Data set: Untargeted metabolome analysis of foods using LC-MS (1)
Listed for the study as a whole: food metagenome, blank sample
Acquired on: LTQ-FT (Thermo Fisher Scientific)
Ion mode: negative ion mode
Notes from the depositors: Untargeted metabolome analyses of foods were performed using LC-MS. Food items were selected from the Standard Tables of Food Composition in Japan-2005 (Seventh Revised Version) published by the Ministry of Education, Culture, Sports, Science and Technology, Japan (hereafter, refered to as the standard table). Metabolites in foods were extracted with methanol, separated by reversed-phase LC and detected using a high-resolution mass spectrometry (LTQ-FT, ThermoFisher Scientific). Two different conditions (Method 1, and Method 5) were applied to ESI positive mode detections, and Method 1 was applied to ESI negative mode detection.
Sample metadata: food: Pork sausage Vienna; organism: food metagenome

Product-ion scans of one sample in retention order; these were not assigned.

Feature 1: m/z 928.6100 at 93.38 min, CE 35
| m/z | rel. int. |
|---|---|
| 463.3342 | 100 |
| 465.3566 | 73 |
| 504.4300 | 12 |
| 600.4722 | 44 |
| 730.2551 | 22 |
| 811.4166 | 11 |
| 848.9984 | 8 |
| 850.5452 | 16 |

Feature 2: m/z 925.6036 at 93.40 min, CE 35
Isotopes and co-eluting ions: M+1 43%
| m/z | rel. int. |
|---|---|
| 462.4553 | 100 |
| 863.7054 | 3 |
| 864.4907 | 2 |

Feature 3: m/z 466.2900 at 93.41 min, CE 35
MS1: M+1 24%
| m/z | rel. int. |
|---|---|
| 196.0053 | 3 |
| 269.2538 | 100 |
| 404.4610 | 2 |
| 449.3754 | 10 |

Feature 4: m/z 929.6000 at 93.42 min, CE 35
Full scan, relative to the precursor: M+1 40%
| m/z | rel. int. |
|---|---|
| 425.4591 | 45 |
| 462.4291 | 100 |
| 627.3504 | 46 |
| 729.7786 | 53 |
| 803.6057 | 22 |
| 818.7762 | 66 |

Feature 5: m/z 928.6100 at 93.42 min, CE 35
| m/z | rel. int. |
|---|---|
| 462.6774 | 100 |
| 463.7164 | 18 |
| 522.5566 | 30 |
| 588.4363 | 83 |
| 685.2768 | 36 |
| 742.3826 | 90 |
| 757.4090 | 14 |
| 794.5892 | 36 |
| 837.8291 | 33 |
| 855.5776 | 16 |
| 892.6434 | 50 |

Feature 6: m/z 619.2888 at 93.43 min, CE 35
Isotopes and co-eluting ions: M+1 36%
| m/z | rel. int. |
|---|---|
| 205.0631 | 7 |
| 222.9606 | 8 |
| 240.9841 | 19 |
| 259.2709 | 7 |
| 303.2885 | 100 |
| 304.3453 | 6 |
| 311.2668 | 3 |
| 315.0976 | 77 |
| 439.2944 | 34 |
| 440.3199 | 4 |
| 511.4307 | 3 |
| 551.4868 | 2 |
| 573.3655 | 5 |
| 583.3973 | 7 |

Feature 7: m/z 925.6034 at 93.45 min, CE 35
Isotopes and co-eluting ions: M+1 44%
| m/z | rel. int. |
|---|---|
| 462.3856 | 100 |
| 856.5758 | 3 |
| 906.3884 | 2 |

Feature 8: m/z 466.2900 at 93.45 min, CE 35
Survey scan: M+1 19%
| m/z | rel. int. |
|---|---|
| 153.0523 | 4 |
| 185.1110 | 4 |
| 196.0579 | 36 |
| 196.9772 | 13 |
| 198.0988 | 19 |
| 199.1063 | 11 |
| 214.0917 | 12 |
| 266.2008 | 4 |
| 402.2273 | 7 |
| 403.3810 | 11 |
| 404.4071 | 38 |
| 447.5416 | 11 |
| 449.3709 | 100 |
| 451.4745 | 4 |

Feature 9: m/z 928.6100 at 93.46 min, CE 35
| m/z | rel. int. |
|---|---|
| 403.2264 | 28 |
| 462.7759 | 69 |
| 464.6578 | 51 |
| 570.5104 | 34 |
| 676.3055 | 23 |
| 681.2052 | 100 |

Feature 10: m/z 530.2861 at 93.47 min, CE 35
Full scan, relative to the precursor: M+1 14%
| m/z | rel. int. |
|---|---|
| 305.3932 | 9 |
| 462.3848 | 100 |

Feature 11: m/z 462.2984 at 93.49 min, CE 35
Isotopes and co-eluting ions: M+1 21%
| m/z | rel. int. |
|---|---|
| 139.9692 | 6 |
| 195.9956 | 94 |
| 265.2626 | 21 |
| 401.4011 | 100 |
| 419.4044 | 5 |

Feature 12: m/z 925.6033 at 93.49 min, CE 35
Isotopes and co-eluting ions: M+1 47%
| m/z | rel. int. |
|---|---|
| 401.4338 | 2 |
| 462.4662 | 100 |
| 531.5604 | 3 |

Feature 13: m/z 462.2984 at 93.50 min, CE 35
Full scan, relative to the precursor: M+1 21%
| m/z | rel. int. |
|---|---|
| 140.0031 | 11 |
| 196.0886 | 100 |
| 197.0097 | 55 |
| 197.9541 | 15 |
| 265.2664 | 8 |
| 401.6626 | 6 |
| 402.3655 | 85 |
| 403.3811 | 76 |
| 406.3061 | 3 |

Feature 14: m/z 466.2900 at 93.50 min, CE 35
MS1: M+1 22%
| m/z | rel. int. |
|---|---|
| 195.9781 | 3 |
| 269.2578 | 100 |
| 404.3738 | 4 |
| 449.3724 | 11 |

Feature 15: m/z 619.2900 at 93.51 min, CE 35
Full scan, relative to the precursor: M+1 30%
| m/z | rel. int. |
|---|---|
| 222.9893 | 4 |
| 241.0655 | 25 |
| 303.2573 | 100 |
| 315.1884 | 54 |
| 333.2700 | 7 |
| 340.8212 | 2 |
| 439.2569 | 64 |
| 457.2711 | 6 |
| 500.6038 | 4 |
| 573.5751 | 4 |
| 575.6373 | 3 |
| 583.3896 | 2 |
| 601.5569 | 2 |

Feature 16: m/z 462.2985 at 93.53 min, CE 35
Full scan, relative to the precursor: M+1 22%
| m/z | rel. int. |
|---|---|
| 139.9107 | 6 |
| 196.0566 | 100 |
| 265.2458 | 28 |
| 401.3106 | 97 |
| 419.3693 | 4 |

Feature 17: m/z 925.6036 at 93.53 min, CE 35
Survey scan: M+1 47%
| m/z | rel. int. |
|---|---|
| 417.0131 | 29 |
| 425.4029 | 100 |
| 599.0120 | 21 |
| 638.3328 | 19 |
| 876.4655 | 74 |
| 880.3591 | 22 |

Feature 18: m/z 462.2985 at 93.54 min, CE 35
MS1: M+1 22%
| m/z | rel. int. |
|---|---|
| 140.0210 | 11 |
| 196.0288 | 100 |
| 197.0812 | 35 |
| 198.0901 | 13 |
| 265.3264 | 11 |
| 401.4324 | 15 |
| 402.3738 | 72 |
| 403.4419 | 47 |
| 420.4164 | 3 |
| 447.3953 | 2 |

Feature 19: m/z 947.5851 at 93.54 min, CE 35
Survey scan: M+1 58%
| m/z | rel. int. |
|---|---|
| 462.3712 | 100 |
| 886.5171 | 3 |

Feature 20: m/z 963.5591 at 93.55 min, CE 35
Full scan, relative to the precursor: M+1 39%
| m/z | rel. int. |
|---|---|
| 462.4521 | 100 |

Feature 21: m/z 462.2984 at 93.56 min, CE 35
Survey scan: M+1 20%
| m/z | rel. int. |
|---|---|
| 139.9991 | 9 |
| 196.0627 | 100 |
| 401.3189 | 83 |
| 419.4016 | 4 |

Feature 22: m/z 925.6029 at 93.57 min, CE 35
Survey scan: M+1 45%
| m/z | rel. int. |
|---|---|
| 336.1137 | 6 |
| 408.9868 | 8 |
| 462.2866 | 100 |
| 463.2867 | 34 |
| 542.4576 | 22 |
| 558.4352 | 44 |
| 773.2947 | 3 |
| 866.6730 | 40 |
| 882.1518 | 14 |
| 898.8189 | 28 |

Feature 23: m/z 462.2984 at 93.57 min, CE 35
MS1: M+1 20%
| m/z | rel. int. |
|---|---|
| 139.9422 | 8 |
| 195.9743 | 100 |
| 197.0325 | 41 |
| 197.9933 | 18 |
| 265.2957 | 13 |
| 266.3027 | 18 |
| 267.2792 | 10 |
| 375.3272 | 3 |
| 401.3127 | 12 |
| 402.3312 | 90 |
| 403.3170 | 49 |
| 420.4285 | 2 |

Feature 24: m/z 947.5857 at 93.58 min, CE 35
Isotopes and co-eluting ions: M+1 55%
| m/z | rel. int. |
|---|---|
| 462.4651 | 100 |
| 886.5140 | 2 |

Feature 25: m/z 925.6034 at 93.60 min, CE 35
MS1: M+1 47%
| m/z | rel. int. |
|---|---|
| 401.3766 | 6 |
| 462.3320 | 100 |
| 463.2938 | 84 |
| 478.3643 | 14 |
| 745.3831 | 14 |
| 880.4409 | 39 |
| 882.7792 | 5 |

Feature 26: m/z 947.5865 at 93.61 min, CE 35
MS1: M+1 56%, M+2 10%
| m/z | rel. int. |
|---|---|
| 401.4487 | 3 |
| 462.4592 | 100 |
| 886.3477 | 4 |

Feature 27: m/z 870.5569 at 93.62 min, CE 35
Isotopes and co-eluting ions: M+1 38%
| m/z | rel. int. |
|---|---|
| 385.6923 | 100 |
| 481.7162 | 23 |
| 547.4597 | 34 |
| 676.1475 | 67 |
| 676.8040 | 24 |
| 760.9438 | 28 |
| 782.7202 | 65 |
| 811.8477 | 73 |

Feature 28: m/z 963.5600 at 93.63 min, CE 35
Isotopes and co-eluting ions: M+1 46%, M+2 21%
| m/z | rel. int. |
|---|---|
| 462.4920 | 100 |

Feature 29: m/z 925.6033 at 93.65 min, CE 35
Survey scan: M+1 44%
| m/z | rel. int. |
|---|---|
| 286.1124 | 14 |
| 462.5133 | 80 |
| 463.3162 | 31 |
| 464.5367 | 100 |
| 524.2841 | 8 |
| 583.8856 | 43 |
| 602.5462 | 24 |
| 909.6168 | 21 |

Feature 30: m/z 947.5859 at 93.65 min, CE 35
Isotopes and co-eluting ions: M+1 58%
| m/z | rel. int. |
|---|---|
| 402.3482 | 2 |
| 462.3810 | 100 |
| 463.3860 | 55 |
| 887.4310 | 4 |
